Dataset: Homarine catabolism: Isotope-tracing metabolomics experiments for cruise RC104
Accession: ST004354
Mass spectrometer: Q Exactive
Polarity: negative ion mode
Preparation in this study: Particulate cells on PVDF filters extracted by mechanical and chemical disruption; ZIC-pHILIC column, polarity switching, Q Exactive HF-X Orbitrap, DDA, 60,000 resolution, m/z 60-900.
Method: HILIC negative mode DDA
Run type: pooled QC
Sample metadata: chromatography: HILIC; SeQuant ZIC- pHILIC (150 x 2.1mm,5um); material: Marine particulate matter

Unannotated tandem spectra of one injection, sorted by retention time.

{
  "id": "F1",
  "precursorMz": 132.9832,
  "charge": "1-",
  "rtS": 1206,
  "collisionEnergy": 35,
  "msms": [[65.0133,2],[67.0289,1],[74.9926,9],[91.0289,2],[92.0241,1],[92.0324,1],[93.0001,2],[106.0399,2],[132.9833,100]]
}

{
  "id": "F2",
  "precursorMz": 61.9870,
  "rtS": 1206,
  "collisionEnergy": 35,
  "msms": [[60.9919,1],[61.9872,100],[61.9952,50]]
}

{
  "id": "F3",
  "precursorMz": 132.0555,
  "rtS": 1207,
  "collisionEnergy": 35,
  "msms": [[58.0287,3],[64.0181,7],[65.0133,16],[67.0289,72],[74.9925,25],[77.0132,3],[81.0446,19],[90.0166,3],[91.0289,100],[93.0000,4],[105.0446,33],[106.0398,3],[132.0556,96]]
}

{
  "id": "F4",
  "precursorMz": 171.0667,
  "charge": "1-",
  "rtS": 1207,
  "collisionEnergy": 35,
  "msms": [[65.0133,42],[74.9927,3],[77.0132,2],[78.9577,3],[79.0290,2],[81.0445,9],[89.0133,26],[89.9341,2],[91.0288,3],[100.9078,2],[105.0446,25],[106.0399,7],[117.0447,5],[127.0753,4],[129.0447,11],[130.0400,21],[144.0557,53],[148.9612,6],[171.0668,100]]
}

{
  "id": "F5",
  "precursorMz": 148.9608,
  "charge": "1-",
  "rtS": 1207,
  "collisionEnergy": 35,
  "msms": [[74.9926,55],[75.9934,2],[106.0399,5],[148.9609,100]]
}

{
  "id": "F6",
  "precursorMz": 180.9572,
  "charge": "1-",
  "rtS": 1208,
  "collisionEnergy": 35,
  "msms": [[74.9925,100],[82.0396,4],[140.9645,53],[158.9752,20],[180.9570,5]]
}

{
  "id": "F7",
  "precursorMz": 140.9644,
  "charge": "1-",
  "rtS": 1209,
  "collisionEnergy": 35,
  "msms": [[63.9613,6],[74.9926,100]]
}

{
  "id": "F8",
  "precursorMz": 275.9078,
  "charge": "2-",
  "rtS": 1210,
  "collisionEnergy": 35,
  "msms": [[57.1363,5],[74.9926,6],[134.9142,5],[209.9505,7],[219.6836,6],[226.9203,6],[236.9212,9],[241.7431,5],[249.4296,6],[249.9117,23],[249.9291,21],[249.9660,100],[250.4123,11],[253.9137,17],[258.9281,13],[262.9157,15],[262.9305,7],[271.9055,6],[272.4069,6],[275.9066,11],[293.9562,7],[437.4639,5]]
}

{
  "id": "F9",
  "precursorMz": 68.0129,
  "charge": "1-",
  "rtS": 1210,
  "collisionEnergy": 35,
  "msms": [[50.0024,35],[65.9973,3],[68.0129,100]]
}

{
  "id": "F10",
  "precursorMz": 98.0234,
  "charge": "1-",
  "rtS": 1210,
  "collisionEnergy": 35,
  "msms": [[66.0086,4],[70.0286,2],[76.9169,2],[80.0242,3],[96.0877,2],[98.0235,100]]
}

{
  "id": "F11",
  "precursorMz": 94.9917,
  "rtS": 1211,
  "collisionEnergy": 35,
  "msms": [[76.9688,100],[94.9918,65]]
}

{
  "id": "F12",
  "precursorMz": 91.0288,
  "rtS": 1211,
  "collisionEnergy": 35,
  "msms": [[50.0024,25],[59.9661,3],[64.0054,3],[64.0180,4],[65.0133,3],[74.9896,22],[91.0289,100]]
}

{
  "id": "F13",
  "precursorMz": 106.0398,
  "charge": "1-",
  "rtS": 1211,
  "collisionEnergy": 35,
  "msms": [[64.0180,11],[65.0133,15],[79.0289,1],[106.0399,100]]
}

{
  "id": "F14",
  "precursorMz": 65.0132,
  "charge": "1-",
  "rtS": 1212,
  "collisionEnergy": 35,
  "msms": [[64.0054,2],[65.0133,100]]
}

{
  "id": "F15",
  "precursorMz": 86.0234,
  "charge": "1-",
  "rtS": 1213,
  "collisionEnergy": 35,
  "msms": [[54.3924,4],[58.1900,4],[61.8538,4],[64.2930,4],[73.1579,4],[86.0235,100]]
}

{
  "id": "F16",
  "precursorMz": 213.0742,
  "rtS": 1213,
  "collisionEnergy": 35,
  "msms": [[63.9612,10],[64.9690,20],[65.9685,1],[66.9649,1],[92.0494,3],[93.0527,3],[136.0428,3],[137.0464,2],[141.0005,4],[142.0042,5],[146.0965,1],[147.0999,7],[148.1123,1],[149.1156,13],[156.0116,1],[157.0153,2],[213.0780,100]]
}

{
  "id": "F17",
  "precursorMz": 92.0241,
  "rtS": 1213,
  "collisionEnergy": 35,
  "msms": [[50.0025,8],[65.0133,100],[92.0241,60]]
}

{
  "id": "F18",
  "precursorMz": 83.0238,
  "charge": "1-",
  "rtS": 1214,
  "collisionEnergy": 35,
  "msms": [[65.0133,2],[65.9974,1],[68.0004,1],[83.0239,100]]
}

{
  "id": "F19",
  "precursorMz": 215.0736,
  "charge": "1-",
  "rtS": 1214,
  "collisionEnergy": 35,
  "msms": [[64.9690,1],[65.9570,12],[66.9648,24],[74.9926,3],[92.0494,3],[93.0528,4],[132.9833,2],[138.0383,2],[139.0418,1],[142.9963,3],[143.9997,6],[144.0081,5],[147.0999,8],[148.9609,12],[149.1155,13],[158.0072,2],[159.0108,2],[171.0190,1],[174.9403,3],[188.9536,2],[192.9509,2],[215.0736,100]]
}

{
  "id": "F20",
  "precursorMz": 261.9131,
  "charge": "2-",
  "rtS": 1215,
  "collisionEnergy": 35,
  "msms": [[60.9919,9],[74.9925,14],[75.5177,6],[215.9359,9],[222.9439,12],[224.2319,10],[224.9420,16],[231.9486,16],[232.4491,8],[235.4331,8],[235.9336,34],[236.4336,7],[244.9387,21],[248.9233,22],[257.9286,100],[258.4290,41],[261.9138,65],[270.9187,44],[271.4192,20],[279.9207,9],[344.9160,7],[428.8852,11]]
}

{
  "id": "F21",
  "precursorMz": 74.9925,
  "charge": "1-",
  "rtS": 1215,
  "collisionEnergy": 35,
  "msms": [[74.9926,100]]
}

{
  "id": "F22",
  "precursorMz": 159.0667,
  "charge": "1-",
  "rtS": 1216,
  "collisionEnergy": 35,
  "msms": [[65.0133,53],[65.9973,6],[74.9926,59],[76.9901,16],[77.0133,6],[78.9176,78],[89.0133,10],[90.0085,9],[91.0290,18],[93.0528,17],[106.0399,100],[116.0242,9],[118.0400,35],[119.0478,19],[132.0193,7],[132.0557,55],[132.9832,8],[133.0398,10],[135.9816,8],[140.9646,8],[144.0433,9],[159.0667,82]]
}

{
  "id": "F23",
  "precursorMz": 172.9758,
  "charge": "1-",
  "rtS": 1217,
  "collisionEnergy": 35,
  "msms": [[65.0133,7],[74.9926,48],[81.0446,3],[90.9701,8],[91.0289,4],[105.0446,4],[106.0399,4],[119.0240,8],[131.0353,3],[131.0817,7],[132.0557,13],[132.9833,100],[133.9841,3],[146.0350,12],[146.0712,4],[154.9473,5],[154.9589,22],[172.9761,89]]
}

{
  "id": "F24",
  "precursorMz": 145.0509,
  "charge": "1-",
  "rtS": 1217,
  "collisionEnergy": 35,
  "msms": [[55.9573,3],[63.9302,4],[64.0181,6],[65.0133,11],[74.9926,6],[77.0133,12],[83.0779,3],[91.0289,6],[105.0321,6],[118.0399,100],[137.9744,3],[145.0510,46]]
}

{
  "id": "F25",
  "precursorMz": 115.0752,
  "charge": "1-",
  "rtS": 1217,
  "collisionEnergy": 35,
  "msms": [[62.8845,4],[71.0490,14],[72.9690,5],[73.0395,31],[74.9926,62],[86.9874,4],[88.0800,4],[89.0133,6],[115.0753,100]]
}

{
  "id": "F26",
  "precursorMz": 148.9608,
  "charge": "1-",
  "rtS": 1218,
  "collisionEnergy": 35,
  "msms": [[74.9926,57],[106.0398,4],[148.9609,100]]
}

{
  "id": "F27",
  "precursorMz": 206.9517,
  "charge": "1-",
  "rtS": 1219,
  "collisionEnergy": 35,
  "msms": [[74.9926,1],[132.9834,7],[188.9410,1],[206.9519,100]]
}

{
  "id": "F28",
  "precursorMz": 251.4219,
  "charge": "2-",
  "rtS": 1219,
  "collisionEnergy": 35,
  "msms": [[74.9926,27],[203.4470,23],[203.9479,21],[212.9518,20],[214.9261,19],[215.9372,45],[216.4378,30],[216.9363,45],[224.9422,76],[225.4427,93],[225.4542,25],[225.9418,73],[229.4274,21],[229.9253,20],[237.9324,45],[238.4328,52],[238.9319,67],[251.4229,33],[268.9649,93],[269.9662,32],[276.9429,100],[277.9438,35]]
}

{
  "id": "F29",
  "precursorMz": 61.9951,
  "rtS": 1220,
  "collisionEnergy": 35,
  "msms": [[60.9919,1],[61.9872,100],[61.9952,52]]
}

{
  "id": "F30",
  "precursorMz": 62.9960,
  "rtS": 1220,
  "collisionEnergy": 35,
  "msms": [[60.9919,1],[62.9961,100]]
}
